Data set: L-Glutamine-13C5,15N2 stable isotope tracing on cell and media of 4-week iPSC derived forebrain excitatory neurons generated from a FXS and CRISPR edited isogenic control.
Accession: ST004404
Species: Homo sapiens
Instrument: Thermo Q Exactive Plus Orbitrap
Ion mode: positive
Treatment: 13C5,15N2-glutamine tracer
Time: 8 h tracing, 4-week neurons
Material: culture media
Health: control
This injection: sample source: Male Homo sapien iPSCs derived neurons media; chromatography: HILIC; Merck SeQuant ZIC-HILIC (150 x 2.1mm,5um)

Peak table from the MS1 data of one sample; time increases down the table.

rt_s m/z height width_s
441 147.065 1.1e5 13
441 373.151 8.2e4 12
441 194.010 8.2e4 17
441 186.076 6.2e4 22
441 196.007 6.1e4 16
441 257.150 4.9e4 7
441 366.139 4.0e4 12
441 172.043 3.4e4 10
443 178.071 2.5e5 17
443 282.118 2.0e5 13
443 384.150 1.0e5 13
443 130.050 9.0e4 26
443 179.068 6.7e4 14
443 302.071 6.6e4 6
443 275.089 6.2e4 17
443 264.108 4.9e4 10
443 663.453 4.7e4 23
444 239.139 4.7e5 32
444 292.103 2.6e5 19
444 309.042 1.8e5 10
444 332.118 1.2e5 17
444 337.160 1.2e5 9
444 236.150 7.5e4 22
444 289.156 7.1e4 17
444 168.069 6.9e4 98
444 212.082 6.5e4 13
444 226.108 5.8e4 19
444 388.181 5.8e4 17
444 184.030 5.5e4 23
444 192.087 3.5e4 19
445 182.033 1.3e5 27
445 314.085 1.2e5 12
445 416.193 9.9e4 6
445 347.094 9.4e4 20
445 429.208 8.8e4 6
445 349.118 8.5e4 13
445 355.171 6.2e4 7
445 268.104 5.7e4 17
445 223.075 5.2e4 13
445 171.077 4.9e4 17
445 150.091 3.9e4 23
445 172.112 3.1e4 13
447 267.174 4.8e5 23
447 80.948 3.1e5 33
447 284.197 1.6e5 12
447 82.945 1.3e5 32
447 199.108 1.2e5 120
447 298.991 1.0e5 6
447 233.063 8.1e4 10
447 96.922 7.9e4 32
447 592.801 7.0e4 10
447 310.216 5.1e4 9
447 94.046 5.1e4 13
447 184.133 3.8e4 10
448 148.124 3.3e5 9
448 428.275 1.2e5 16
448 339.264 9.2e4 7
448 292.036 8.4e4 10
448 436.342 5.6e4 9
448 170.081 4.9e4 25
448 188.129 4.4e4 12
448 187.144 4.0e4 7
448 84.064 3.6e4 12
450 354.077 1.3e5 12
451 310.113 5.1e5 17
451 393.117 1.8e5 14
451 286.140 1.3e5 12
451 174.087 1.2e5 19
451 247.140 1.1e5 14
451 280.043 7.2e4 7
451 333.092 7.1e4 6
451 708.510 5.1e4 10
451 178.087 4.6e4 13
453 332.095 5.2e5 13
453 307.026 1.5e5 14
453 166.065 7.5e4 14
453 181.029 7.3e4 9
453 311.110 6.9e4 16
453 165.068 4.8e4 12
454 263.074 5.9e5 14
454 260.072 2.8e5 19
454 194.102 2.1e5 14
454 261.087 2.1e5 16
454 176.092 2.0e5 16
454 406.132 2.0e5 17
454 383.116 1.4e5 17
454 582.273 1.1e5 17
454 291.640 1.1e5 13
454 223.154 9.7e4 122
454 455.185 9.5e4 14
454 159.077 7.8e4 35
454 173.165 7.7e4 23
454 184.046 6.7e4 7
454 324.114 6.6e4 10
454 195.088 4.3e4 12
456 89.108 6.0e5 46
456 164.029 5.4e5 14
456 244.079 3.8e5 11
456 385.003 1.7e5 13
456 261.121 1.4e5 13
456 246.181 1.3e5 13
456 180.062 1.2e5 13
456 235.033 9.8e4 6
456 328.114 8.2e4 6
456 405.199 8.1e4 9
456 268.177 8.0e4 13
456 359.156 7.2e4 9
456 180.044 5.7e4 13
457 258.088 4.0e5 13
457 390.105 3.1e5 13
457 214.067 2.9e5 10
457 314.138 2.8e5 9
457 407.076 2.3e5 11
457 77.071 1.9e5 10
457 190.107 1.8e5 24
457 193.095 1.6e5 19
457 235.073 1.3e5 6
457 441.156 1.3e5 9
457 121.063 1.3e5 9
457 125.038 1.0e5 20
457 285.124 9.8e4 10
457 163.133 9.0e4 30
457 240.138 8.6e4 6
458 326.149 3.1e5 7
458 161.092 3.0e5 10
458 106.069 1.7e5 9
458 260.172 1.6e5 16
460 158.154 5.0e5 47
460 399.137 2.1e5 11
460 380.151 2.1e5 7
460 125.000 2.0e5 9
460 335.095 1.9e5 10
460 129.066 9.7e4 61
461 143.082 2.5e5 17
461 198.043 2.1e5 13
461 156.138 1.6e5 6
461 105.045 1.2e5 17
463 269.094 4.1e5 16
463 316.140 2.4e5 19
463 252.144 2.0e5 58
463 204.087 1.7e5 9
464 336.087 6.7e5 24
464 353.185 6.2e5 21
464 170.057 4.9e5 21
464 501.200 3.1e5 10
464 370.052 2.8e5 24
464 184.181 2.6e5 26
464 280.108 2.6e5 13
464 600.283 1.8e5 20
466 372.319 1.7e5 127
467 170.033 4.1e5 13
467 165.051 3.8e5 20
467 284.080 2.8e5 17
467 216.232 2.3e5 13
467 264.150 2.2e5 13
467 112.112 1.8e5 61
468 411.161 3.9e5 9
468 526.197 3.7e5 10
468 94.063 3.1e5 10
470 91.052 5.6e5 13
470 115.050 5.0e5 14
470 258.128 4.8e5 21
470 87.079 4.3e5 14
470 277.083 3.0e5 10
470 87.056 2.8e5 16
471 125.000 4.7e5 16
471 258.082 4.0e5 14
471 258.132 3.6e5 17
471 283.110 2.7e5 20
471 131.082 2.2e5 24
471 445.163 2.1e5 21
471 258.140 2.0e5 11
471 258.244 1.8e5 7
473 433.159 4.5e5 9
473 72.056 4.5e5 14
473 361.087 2.3e5 20
473 687.100 1.5e5 23
474 259.108 6.3e5 16
474 468.141 5.2e5 21
474 455.154 4.3e5 9
476 150.080 6.6e5 7
476 491.179 4.2e5 23
477 149.083 5.6e5 10
477 169.058 5.5e5 14
477 329.136 3.9e5 14
477 217.130 3.8e5 14
477 175.066 3.5e5 18
477 101.071 3.3e5 24
477 154.025 3.0e5 21
477 145.134 2.1e5 28
478 175.072 4.7e5 17
478 150.074 4.4e5 23
478 82.052 2.5e5 21
478 351.119 1.9e5 11
478 89.050 1.9e5 13
480 152.081 7.0e5 23
480 180.103 3.9e5 19
480 622.208 3.0e5 16
480 172.080 2.4e5 46
480 118.053 2.3e5 20
